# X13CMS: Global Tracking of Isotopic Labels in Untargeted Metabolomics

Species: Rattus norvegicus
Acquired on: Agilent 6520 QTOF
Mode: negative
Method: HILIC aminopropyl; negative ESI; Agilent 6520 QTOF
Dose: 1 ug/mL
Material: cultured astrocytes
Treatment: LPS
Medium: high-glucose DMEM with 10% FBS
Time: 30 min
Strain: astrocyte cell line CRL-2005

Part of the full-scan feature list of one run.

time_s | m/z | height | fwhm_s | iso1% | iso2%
718 | 330.105 | 1.5e4 | 47 | - | -
720 | 328.105 | 2.1e5 | 45 | 14 | -
720 | 360.113 | 2.2e4 | 49 | - | -
721 | 148.043 | 9.6e5 | 44 | 7 | 4
726 | 374.115 | 4.5e4 | 37 | 22 | -
731 | 352.130 | 1.6e4 | 31 | 31 | 13
734 | 407.168 | 2.9e4 | 28 | 29 | -
734 | 655.220 | 1.1e4 | 24 | - | -
734 | 429.152 | 5.1e4 | 30 | 28 | 6
734 | 415.150 | 1.2e4 | 38 | - | -
735 | 383.142 | 1.1e5 | 44 | 20 | -
735 | 135.031 | 6.8e4 | 33 | 9 | -
736 | 203.081 | 6.0e5 | 39 | 12 | 1
737 | 459.140 | 1.3e4 | 36 | - | -
740 | 299.070 | 1.8e4 | 44 | 20 | -
742 | 130.077 | 5.3e4 | 5 | - | -
744 | 279.079 | 5.7e4 | 37 | 18 | 8
744 | 285.098 | 2.4e4 | 418 | - | -
746 | 225.064 | 1.8e4 | 53 | - | -
757 | 356.130 | 3.2e4 | 43 | 21 | 7
760 | 334.148 | 3.3e4 | 61 | - | -
763 | 301.092 | 1.4e4 | 56 | - | -
766 | 176.038 | 4.2e4 | 31 | - | -
770 | 147.064 | 1.3e4 | 24 | - | -
780 | 74.025 | 2.8e4 | 22 | - | -
782 | 192.065 | 4.9e5 | 22 | 12 | 1
782 | 372.127 | 1.2e5 | 22 | 19 | -
784 | 345.119 | 2.1e4 | 24 | 21 | -
784 | 323.131 | 1.1e4 | 21 | - | -
792 | 121.029 | 2.7e4 | 20 | 9 | -
797 | 160.042 | 3.0e4 | 20 | - | -
797 | 340.105 | 1.3e4 | 20 | - | -
798 | 166.017 | 3.7e4 | 21 | 7 | -
799 | 158.081 | 1.5e4 | 32 | - | -
800 | 241.081 | 1.4e4 | 56 | - | -
801 | 179.055 | 8.4e5 | 60 | 7 | -
801 | 239.075 | 6.7e5 | 53 | - | -
802 | 131.064 | 2.6e4 | 68 | - | -
803 | 359.116 | 7.6e4 | 42 | - | -
804 | 240.078 | 5.9e4 | 54 | - | -
805 | 545.247 | 1.7e4 | 48 | - | -
806 | 310.124 | 1.6e5 | 56 | 13 | -
807 | 152.001 | 1.5e4 | 22 | - | -
808 | 654.334 | 1.3e4 | 37 | - | -
809 | 392.197 | 2.2e4 | 42 | 18 | -
809 | 117.061 | 1.4e4 | 17 | - | -
810 | 261.129 | 5.7e4 | 47 | - | -
810 | 130.062 | 4.5e5 | 68 | - | -
810 | 472.174 | 2.3e4 | 43 | 22 | -
811 | 88.040 | 2.1e5 | 72 | - | -
811 | 676.315 | 1.8e4 | 40 | - | -
812 | 283.111 | 9.9e4 | 72 | - | -
812 | 513.200 | 1.7e4 | 50 | - | -
812 | 341.106 | 1.6e4 | 53 | - | -
813 | 698.297 | 1.1e4 | 50 | - | -
815 | 284.113 | 1.2e4 | 73 | - | -
816 | 332.105 | 2.0e4 | 80 | - | -
817 | 242.174 | 5.6e4 | 19 | 18 | 2
823 | 436.161 | 2.2e4 | 70 | 18 | -
835 | 284.265 | 1.3e4 | 483 | - | -
837 | 152.042 | 1.8e4 | 52 | - | -
840 | 112.985 | 4.8e4 | 454 | - | -
845 | 172.957 | 1.2e4 | 45 | - | -
846 | 178.049 | 3.3e4 | 26 | - | -
848 | 155.000 | 6.9e4 | 456 | - | -
849 | 188.020 | 1.5e4 | 22 | 7 | 35
865 | 166.037 | 1.3e4 | 52 | - | -
878 | 215.031 | 1.1e5 | 136 | - | -
878 | 34.970 | 1.7e4 | 135 | - | -
881 | 114.055 | 1.6e5 | 61 | - | -
881 | 217.029 | 3.7e4 | 139 | - | -
884 | 96.970 | 1.7e4 | 134 | - | -
886 | 92.928 | 3.4e4 | 131 | - | -
887 | 261.054 | 1.4e4 | 139 | 17 | 40
888 | 115.058 | 1.1e4 | 64 | - | -
889 | 221.051 | 1.3e4 | 143 | - | -
893 | 836.534 | 1.1e4 | 16 | 50 | -
894 | 94.925 | 2.2e4 | 130 | - | -
895 | 834.520 | 1.2e4 | 17 | - | -
899 | 130.061 | 2.0e4 | 17 | - | -
900 | 130.082 | 1.4e4 | 17 | - | -
904 | 786.520 | 1.6e4 | 17 | 49 | -
912 | 116.058 | 1.8e4 | 6 | - | -
916 | 215.075 | 2.2e4 | 10 | - | -
916 | 73.030 | 1.3e4 | 17 | - | -
920 | 116.067 | 1.7e4 | 13 | - | -
929 | 215.075 | 1.9e4 | 11 | - | -
930 | 116.046 | 2.3e4 | 13 | - | -
935 | 116.051 | 2.6e4 | 11 | - | -
936 | 377.082 | 2.2e4 | 61 | - | -
937 | 74.025 | 1.2e4 | 46 | - | -
946 | 44.999 | 1.6e4 | 21 | - | -
978 | 192.065 | 1.6e4 | 38 | - | -
980 | 183.961 | 1.4e4 | 38 | - | -
982 | 124.006 | 2.5e5 | 30 | 4 | 5
982 | 247.039 | 4.7e4 | 133 | - | -
982 | 271.001 | 3.5e4 | 19 | 8 | 11
982 | 249.032 | 3.0e4 | 40 | 11 | -
982 | 79.957 | 1.6e4 | 32 | - | -
983 | 88.040 | 1.9e5 | 24 | - | -
983 | 181.964 | 3.5e4 | 38 | 5 | -
983 | 130.051 | 2.9e4 | 24 | - | -
983 | 130.083 | 1.1e4 | 38 | - | -
988 | 145.998 | 2.1e4 | 7 | - | -
988 | 199.068 | 1.2e4 | 7 | - | -
989 | 99.006 | 2.2e4 | 21 | - | -
989 | 181.008 | 2.1e4 | 158 | - | -
990 | 170.042 | 8.4e4 | 15 | 8 | -
990 | 252.045 | 2.1e4 | 17 | - | -
990 | 345.013 | 2.0e4 | 145 | - | -
990 | 127.000 | 1.6e4 | 88 | - | -
991 | 263.011 | 1.4e4 | 152 | - | -
992 | 334.047 | 3.0e4 | 21 | 13 | -
992 | 509.019 | 1.1e4 | 141 | - | -
992 | 416.049 | 3.1e4 | 22 | 15 | -
992 | 427.017 | 1.3e4 | 142 | - | -
993 | 498.052 | 2.7e4 | 22 | 17 | -
993 | 574.988 | 1.3e4 | 136 | - | -
994 | 580.053 | 2.4e4 | 23 | - | -
997 | 662.055 | 2.3e4 | 23 | - | -
998 | 744.054 | 2.1e4 | 26 | 27 | -
1000 | 826.018 | 1.1e4 | 96 | - | -
1012 | 716.035 | 4.2e4 | 110 | - | -
1013 | 633.030 | 2.5e5 | 114 | - | -
1013 | 1043.027 | 1.6e4 | 93 | - | -
1014 | 984.997 | 1.1e4 | 113 | - | -
1015 | 879.033 | 4.5e4 | 107 | - | -
1015 | 961.032 | 2.7e4 | 97 | - | -
1016 | 306.024 | 4.0e4 | 143 | 26 | -
1019 | 143.021 | 1.7e4 | 157 | - | -
1021 | 715.032 | 2.1e5 | 108 | - | -
1022 | 469.026 | 3.7e5 | 128 | - | -
1022 | 797.033 | 7.5e4 | 113 | - | -
1023 | 551.028 | 3.5e5 | 119 | - | -
1023 | 142.019 | 7.9e4 | 160 | - | -
1023 | 344.070 | 1.8e4 | 53 | - | -
1023 | 776.060 | 1.6e4 | 49 | - | -
1024 | 180.065 | 1.4e5 | 68 | - | -
1024 | 694.059 | 2.3e4 | 50 | 27 | -
1024 | 284.049 | 1.3e4 | 51 | - | -
1025 | 471.030 | 1.3e4 | 124 | - | -
1025 | 508.074 | 1.1e4 | 51 | - | -
1026 | 612.058 | 2.1e4 | 52 | 25 | -
1026 | 426.072 | 1.7e4 | 52 | - | -
1026 | 672.078 | 1.2e4 | 51 | - | -
1027 | 262.068 | 4.3e4 | 53 | - | -
1027 | 448.054 | 2.2e4 | 53 | - | -
1027 | 530.056 | 2.1e4 | 52 | - | -
1027 | 181.068 | 1.5e4 | 69 | - | -
1028 | 635.034 | 1.3e4 | 114 | - | -
1031 | 366.052 | 1.7e4 | 52 | - | -
1037 | 206.009 | 5.0e4 | 73 | 7 | -
1037 | 534.018 | 2.0e4 | 67 | - | -
1037 | 389.028 | 1.3e4 | 130 | - | -
1038 | 698.021 | 2.0e4 | 68 | 23 | 13
1038 | 717.035 | 1.3e4 | 102 | - | -
1039 | 452.016 | 2.0e4 | 69 | - | -
1040 | 370.014 | 1.8e4 | 70 | - | -
1041 | 616.020 | 2.2e4 | 67 | 20 | 10
1042 | 780.023 | 1.8e4 | 68 | - | -
1042 | 880.033 | 1.3e4 | 107 | - | -
1042 | 288.011 | 1.2e4 | 72 | - | -
1046 | 305.021 | 4.5e5 | 142 | - | -
1047 | 141.016 | 1.7e6 | 166 | - | -
1049 | 387.023 | 4.7e5 | 136 | - | -
1051 | 634.033 | 4.6e4 | 116 | - | -
1052 | 552.031 | 5.5e4 | 118 | 27 | -
1053 | 470.028 | 5.0e4 | 127 | - | -
1056 | 224.022 | 2.1e4 | 151 | 25 | -
1056 | 798.035 | 1.8e4 | 113 | - | -
1059 | 1018.989 | 1.5e4 | 110 | - | -
1060 | 820.994 | 1.6e4 | 125 | - | -
1060 | 902.996 | 1.4e4 | 118 | - | -
1060 | 482.145 | 1.1e4 | 45 | 23 | -
1061 | 388.026 | 5.1e4 | 135 | - | -
1061 | 1100.989 | 1.1e4 | 105 | 63 | -
1063 | 223.018 | 2.9e5 | 151 | - | -
1067 | 936.989 | 2.0e4 | 118 | - | -
1068 | 738.992 | 2.0e4 | 128 | - | -
1072 | 656.990 | 1.6e4 | 134 | - | -
1074 | 854.988 | 2.7e4 | 118 | - | -
1084 | 772.987 | 3.5e4 | 99 | - | -
1089 | 692.985 | 2.0e4 | 93 | - | -
1090 | 691.988 | 1.2e4 | 88 | - | -
1094 | 774.984 | 1.3e4 | 97 | - | -
1098 | 690.987 | 5.6e4 | 95 | - | -
1099 | 912.944 | 1.2e4 | 66 | - | -
1100 | 610.983 | 2.2e4 | 92 | 19 | -
1101 | 609.988 | 1.1e4 | 83 | - | -
1102 | 830.944 | 1.5e4 | 68 | 51 | -
1106 | 608.985 | 6.3e4 | 90 | - | -
1107 | 750.944 | 1.4e4 | 62 | 28 | -
1108 | 526.983 | 7.5e4 | 85 | 15 | -
1108 | 446.979 | 2.9e4 | 84 | - | -
1110 | 748.943 | 2.0e4 | 57 | 38 | -
1110 | 668.946 | 1.7e4 | 59 | 20 | -
1110 | 832.941 | 1.1e4 | 64 | 31 | -
1111 | 362.979 | 1.1e5 | 78 | - | -
1111 | 444.981 | 8.5e4 | 83 | 12 | -
1113 | 364.976 | 3.7e4 | 80 | 12 | -
